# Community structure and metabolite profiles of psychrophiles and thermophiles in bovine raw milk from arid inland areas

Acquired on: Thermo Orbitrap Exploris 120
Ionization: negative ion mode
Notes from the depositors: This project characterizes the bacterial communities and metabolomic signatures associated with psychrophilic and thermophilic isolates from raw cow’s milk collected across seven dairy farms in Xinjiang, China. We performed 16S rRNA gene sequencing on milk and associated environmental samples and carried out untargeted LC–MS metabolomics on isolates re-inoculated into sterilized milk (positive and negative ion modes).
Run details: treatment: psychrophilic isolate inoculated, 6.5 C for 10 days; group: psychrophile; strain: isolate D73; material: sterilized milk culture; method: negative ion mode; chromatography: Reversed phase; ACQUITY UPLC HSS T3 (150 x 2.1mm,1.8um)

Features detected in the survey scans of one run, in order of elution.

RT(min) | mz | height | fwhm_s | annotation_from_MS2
6.92 | 722.4718 | 4.8e5 | 15 |
6.92 | 723.9812 | 3.6e5 | 20 |
6.92 | 648.4704 | 2.8e5 | 11 |
6.92 | 573.4402 | 2.4e5 | 2 |
6.93 | 705.2719 | 1.4e6 | 2 |
6.93 | 588.4313 | 7.6e6 | 2 | C32H62NO6S-
6.94 | 605.3199 | 7.8e5 | 2 |
6.94 | 646.4736 | 6.5e5 | 5 |
6.94 | 681.4529 | 3.9e5 | 2 |
6.94 | 701.5107 | 2.5e5 | 13 |
6.94 | 591.4683 | 2.2e5 | 2 |
6.94 | 505.3937 | 6.0e7 | 2 |
6.94 | 508.3919 | 7.9e5 | 2 |
6.94 | 674.4830 | 5.0e5 | 20 |
6.95 | 503.3778 | 3.5e6 | 2 |
6.95 | 616.4626 | 2.0e6 | 7 |
6.95 | 628.4626 | 1.9e6 | 3 |
6.95 | 114.9343 | 1.5e6 | 10 |
6.95 | 487.3432 | 3.9e5 | 2 |
6.95 | 722.9742 | 3.7e5 | 22 |
6.95 | 311.2596 | 2.5e5 | 3 |
6.95 | 370.1608 | 8.7e5 | 44 |
6.96 | 507.3527 | 2.8e5 | 3 |
6.97 | 495.3518 | 5.8e6 | 2 |
6.97 | 337.1878 | 1.1e6 | 2 |
6.97 | 539.3552 | 6.8e5 | 2 |
6.97 | 291.1821 | 3.9e5 | 2 |
6.97 | 116.9339 | 2.1e5 | 5 |
6.97 | 114.9343 | 1.7e6 | 3 |
6.97 | 729.3082 | 1.4e6 | 2 |
6.97 | 600.4315 | 1.3e6 | 2 |
6.97 | 475.3430 | 3.7e5 | 3 |
6.97 | 760.5224 | 2.4e5 | 33 |
6.97 | 724.9884 | 2.0e5 | 16 |
6.98 | 708.4729 | 1.2e6 | 2 |
6.98 | 519.3728 | 1.2e6 | 2 |
6.98 | 297.0475 | 3.2e5 | 4 |
6.98 | 847.2436 | 2.4e5 | 2 |
6.98 | 665.4680 | 9.9e5 | 5 |
6.98 | 572.4364 | 6.4e5 | 3 |
6.98 | 293.1590 | 2.1e5 | 3 |
6.99 | 547.4049 | 2.7e5 | 2 |
6.99 | 539.3788 | 2.2e5 | 2 |
7.00 | 625.4152 | 3.4e6 | 2 |
7.00 | 299.2595 | 3.2e5 | 3 |
7.00 | 658.4736 | 2.9e5 | 4 |
7.00 | 515.2179 | 2.3e5 | 35 |
7.00 | 573.4403 | 2.2e5 | 3 |
7.00 | 634.4733 | 3.2e6 | 3 |
7.00 | 690.5008 | 2.3e5 | 5 |
7.01 | 333.0503 | 2.3e5 | 32 |
7.01 | 589.4137 | 2.2e5 | 2 |
7.01 | 116.9287 | 3.4e7 | 5 |
7.01 | 323.1540 | 1.0e6 | 3 |
7.01 | 690.3730 | 2.8e5 | 2 |
7.02 | 590.4470 | 1.3e7 | 2 | C32H64NO6S-
7.02 | 642.4784 | 2.1e6 | 3 |
7.02 | 735.4845 | 2.1e5 | 4 |
7.02 | 604.4630 | 5.8e6 | 3 |
7.02 | 679.4906 | 3.6e5 | 5 |
7.03 | 953.7427 | 2.2e5 | 39 |
7.03 | 577.4155 | 2.0e5 | 5 |
7.03 | 451.2742 | 1.1e6 | 4 |
7.03 | 759.5189 | 5.0e5 | 34 |
7.03 | 419.3203 | 3.6e5 | 2 |
7.03 | 497.2797 | 3.5e5 | 5 |
7.03 | 584.4363 | 2.3e5 | 2 |
7.03 | 873.5759 | 2.2e5 | 18 |
7.04 | 377.3049 | 3.0e5 | 29 |
7.04 | 605.4067 | 2.1e5 | 4 |
7.05 | 722.4902 | 2.6e6 | 2 |
7.05 | 646.4736 | 5.2e5 | 3 |
7.05 | 455.2666 | 4.5e5 | 3 |
7.06 | 613.3907 | 4.7e5 | 34 |
7.06 | 569.3876 | 4.6e5 | 2 |
7.06 | 609.4206 | 4.1e5 | 2 |
7.06 | 952.7394 | 3.6e5 | 28 |
7.06 | 519.4101 | 2.2e5 | 6 |
7.06 | 447.0648 | 7.2e5 | 3 |
7.06 | 375.2576 | 2.4e5 | 37 |
7.07 | 529.2813 | 2.0e6 | 3 |
7.07 | 614.4469 | 1.5e6 | 2 |
7.07 | 572.4363 | 6.2e5 | 2 |
7.07 | 116.9243 | 2.9e5 | 5 |
7.08 | 602.4471 | 4.5e6 | 4 |
7.08 | 301.2177 | 9.2e5 | 2 |
7.08 | 835.5331 | 2.0e5 | 11 |
7.08 | 369.2431 | 2.6e6 | 3 | C24H33O3-
7.08 | 885.5116 | 2.1e5 | 1 |
7.08 | 574.4520 | 7.2e6 | 3 |
7.08 | 576.4298 | 9.2e5 | 2 |
7.08 | 493.0700 | 4.2e5 | 2 |
7.08 | 614.3942 | 2.2e5 | 30 |
7.09 | 116.9339 | 2.7e5 | 1 |
7.09 | 116.9231 | 2.6e5 | 9 |
7.09 | 381.2075 | 2.4e5 | 9 |
7.09 | 618.4782 | 1.7e7 | 3 |
7.09 | 371.1553 | 4.3e5 | 39 |
7.09 | 723.4771 | 3.8e5 | 14 |
7.10 | 604.4630 | 6.1e6 | 2 |
7.10 | 718.4040 | 4.6e5 | 3 |
7.10 | 588.4303 | 2.9e5 | 2 |
7.10 | 561.2239 | 4.3e5 | 41 |
7.11 | 713.2762 | 8.0e5 | 3 |
7.11 | 727.5293 | 2.2e5 | 23 |
7.12 | 630.4783 | 5.9e6 | 6 |
7.12 | 584.4366 | 2.8e5 | 2 |
7.12 | 591.4310 | 6.3e6 | 2 |
7.12 | 117.9288 | 5.6e6 | 13 |
7.12 | 719.4883 | 7.4e5 | 37 | PG 32:1, C38H73O10P [M-H]-
7.12 | 223.0286 | 5.8e5 | 3 |
7.12 | 736.5063 | 5.8e5 | 2 |
7.12 | 116.9230 | 3.3e5 | 2 |
7.12 | 691.3565 | 3.0e5 | 2 |
7.13 | 677.5045 | 4.4e5 | 2 |
7.13 | 722.4711 | 3.4e5 | 8 |
7.13 | 586.4521 | 3.6e6 | 2 |
7.13 | 583.4053 | 4.3e5 | 2 |
7.13 | 675.5080 | 3.9e5 | 5 |
7.14 | 423.3272 | 1.1e7 | 5 | C29H43O2-
7.14 | 598.4517 | 4.0e5 | 3 |
7.14 | 703.2571 | 2.4e5 | 2 |
7.14 | 807.6290 | 4.3e5 | 5 |
7.14 | 648.4928 | 3.2e5 | 4 |
7.14 | 573.4205 | 3.1e5 | 3 |
7.14 | 356.1871 | 2.0e5 | 2 |
7.15 | 909.5801 | 2.8e5 | 14 |
7.16 | 902.5230 | 3.0e5 | 27 |
7.16 | 644.4940 | 4.1e6 | 3 |
7.16 | 433.3360 | 2.2e6 | 2 |
7.16 | 656.4940 | 9.3e5 | 6 |
7.16 | 299.2595 | 8.7e5 | 4 |
7.16 | 527.1813 | 7.6e5 | 21 |
7.16 | 408.2183 | 5.6e5 | 13 |
7.16 | 632.4564 | 2.8e5 | 2 |
7.16 | 325.1848 | 2.1e5 | 17 |
7.17 | 116.9231 | 3.7e5 | 3 |
7.17 | 297.2439 | 3.6e5 | 4 |
7.17 | 118.9329 | 5.2e5 | 15 |
7.17 | 295.2645 | 3.2e5 | 4 |
7.17 | 727.2922 | 2.2e5 | 2 |
7.18 | 616.4626 | 8.1e6 | 3 | C34H66NO6S-
7.18 | 277.2176 | 1.7e6 | 2 | C18H29O2-
7.18 | 842.5107 | 5.4e5 | 4 |
7.18 | 609.4931 | 4.8e5 | 3 |
7.18 | 327.2908 | 3.4e5 | 4 |
7.18 | 716.3884 | 3.0e5 | 2 |
7.18 | 761.5327 | 2.5e5 | 37 |
7.18 | 660.4892 | 2.1e6 | 3 |
7.18 | 531.4098 | 1.1e6 | 2 |
7.19 | 533.4252 | 7.4e6 | 3 |
7.20 | 493.0700 | 2.6e5 | 2 |
7.20 | 644.4593 | 2.4e5 | 3 |
7.21 | 117.9288 | 6.0e6 | 4 |
7.21 | 325.2177 | 2.5e6 | 2 | C22H29O2-
7.21 | 116.9242 | 3.9e5 | 2 |
7.21 | 598.4521 | 3.4e5 | 2 |
7.21 | 625.4157 | 1.3e6 | 3 |
7.21 | 693.4995 | 4.6e5 | 3 |
7.22 | 116.9343 | 3.8e5 | 6 |
7.23 | 547.4047 | 7.7e5 | 3 |
7.23 | 117.9288 | 7.1e6 | 1 |
7.23 | 116.9232 | 4.4e5 | 6 |
7.23 | 388.3074 | 2.6e5 | 3 |
7.23 | 567.4102 | 2.3e5 | 2 |
7.24 | 600.4679 | 3.5e6 | 3 |
7.24 | 426.2919 | 4.8e5 | 3 |
7.25 | 507.1223 | 2.5e6 | 3 |
7.25 | 497.0936 | 1.1e6 | 3 |
7.25 | 225.0254 | 7.0e5 | 3 |
7.25 | 149.0097 | 3.9e5 | 3 |
7.25 | 339.2330 | 2.9e5 | 3 |
7.25 | 631.4828 | 2.8e5 | 6 |
7.25 | 167.0379 | 2.6e5 | 3 |
7.25 | 239.0599 | 2.0e7 | 3 |
7.25 | 223.0286 | 6.8e6 | 3 |
7.25 | 165.0411 | 3.7e6 | 3 |
7.25 | 240.0594 | 2.9e6 | 3 |
7.25 | 241.0567 | 2.2e6 | 3 |
7.25 | 224.0274 | 8.8e5 | 3 |
7.25 | 166.0406 | 4.2e5 | 3 |
7.26 | 822.5408 | 4.2e5 | 3 |
7.26 | 634.4729 | 3.2e5 | 3 |
7.26 | 545.4255 | 2.4e5 | 2 |
7.26 | 674.5070 | 1.9e6 | 2 |
7.26 | 630.4783 | 6.6e5 | 6 |
7.26 | 597.4207 | 3.0e5 | 2 |
7.27 | 688.5241 | 2.3e5 | 7 |
7.27 | 171.1029 | 2.1e5 | 2 |
7.27 | 351.2031 | 2.3e6 | 2 | C16H31O8-
7.27 | 588.4678 | 1.7e6 | 4 |
7.27 | 305.1977 | 9.3e5 | 2 |
7.27 | 686.4312 | 6.0e5 | 9 |
7.27 | 691.3997 | 2.4e5 | 2 |
7.27 | 711.2608 | 2.4e5 | 1 |
7.27 | 640.2027 | 2.1e5 | 5 |
7.28 | 363.2031 | 1.6e7 | 2 | C17H31O8-
7.28 | 317.1977 | 3.7e6 | 2 |
7.28 | 313.0789 | 1.7e6 | 5 |
7.28 | 655.1605 | 1.5e6 | 5 |
